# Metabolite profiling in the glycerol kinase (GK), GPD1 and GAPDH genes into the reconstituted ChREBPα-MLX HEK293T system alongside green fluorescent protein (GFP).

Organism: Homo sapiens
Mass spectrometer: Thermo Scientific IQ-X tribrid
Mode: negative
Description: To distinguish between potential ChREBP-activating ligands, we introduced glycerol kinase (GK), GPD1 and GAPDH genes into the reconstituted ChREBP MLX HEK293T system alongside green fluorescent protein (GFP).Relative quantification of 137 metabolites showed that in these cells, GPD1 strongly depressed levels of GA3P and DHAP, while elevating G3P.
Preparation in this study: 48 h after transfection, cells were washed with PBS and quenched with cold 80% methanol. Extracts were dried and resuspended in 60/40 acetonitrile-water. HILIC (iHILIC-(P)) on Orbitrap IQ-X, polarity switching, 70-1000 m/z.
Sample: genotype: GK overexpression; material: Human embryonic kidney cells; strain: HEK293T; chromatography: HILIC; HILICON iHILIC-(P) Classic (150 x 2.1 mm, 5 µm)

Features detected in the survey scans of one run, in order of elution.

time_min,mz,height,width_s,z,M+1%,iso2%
6.47,218.040,1.4e5,6,-,-,-
6.47,105.019,1.4e5,7,-,-,-
6.47,133.052,1.3e5,6,-,-,-
6.47,78.959,1.3e5,4,-,-,-
6.47,164.012,1.3e5,6,-,-,-
6.47,178.051,1.2e5,11,-,-,-
6.47,188.068,1.1e5,6,-,-,-
6.47,129.019,1.1e5,13,-,-,-
6.47,201.077,1.0e5,7,-,-,-
6.47,171.006,1.0e5,4,-,-,-
6.47,290.088,1.0e5,9,-,-,-
6.47,233.042,9.8e4,5,-,-,-
6.47,187.061,9.8e4,4,-,-,-
6.47,306.076,9.4e4,6,1,27,-
6.47,231.098,9.2e4,6,-,-,-
6.47,255.996,9.1e4,4,-,-,-
6.47,83.014,8.6e4,4,-,-,-
6.47,144.066,8.1e4,7,-,-,-
6.47,181.029,7.4e4,8,-,-,-
6.47,103.999,7.1e4,6,-,-,-
6.47,202.083,7.0e4,6,-,-,-
6.47,237.124,6.9e4,7,-,-,-
6.47,145.050,6.9e4,7,-,-,-
6.47,84.045,6.6e4,4,-,-,-
6.47,248.060,6.2e4,6,-,-,-
6.47,170.833,6.1e4,6,-,-,-
6.47,277.086,5.9e4,6,-,-,-
6.47,185.057,5.9e4,11,-,-,-
6.47,162.023,5.8e4,4,-,-,-
6.47,172.958,5.7e4,18,-,-,-
6.47,215.056,5.7e4,7,-,-,-
6.47,332.092,5.5e4,6,-,-,-
6.47,361.090,5.4e4,5,-,-,-
6.47,449.189,5.0e4,6,-,-,-
6.47,171.041,5.0e4,7,-,-,-
6.47,222.077,4.8e4,6,-,-,-
6.47,315.119,4.7e4,4,-,-,-
6.47,157.025,4.6e4,9,-,-,-
6.47,170.082,4.6e4,6,-,-,-
6.47,156.030,4.4e4,7,-,-,-
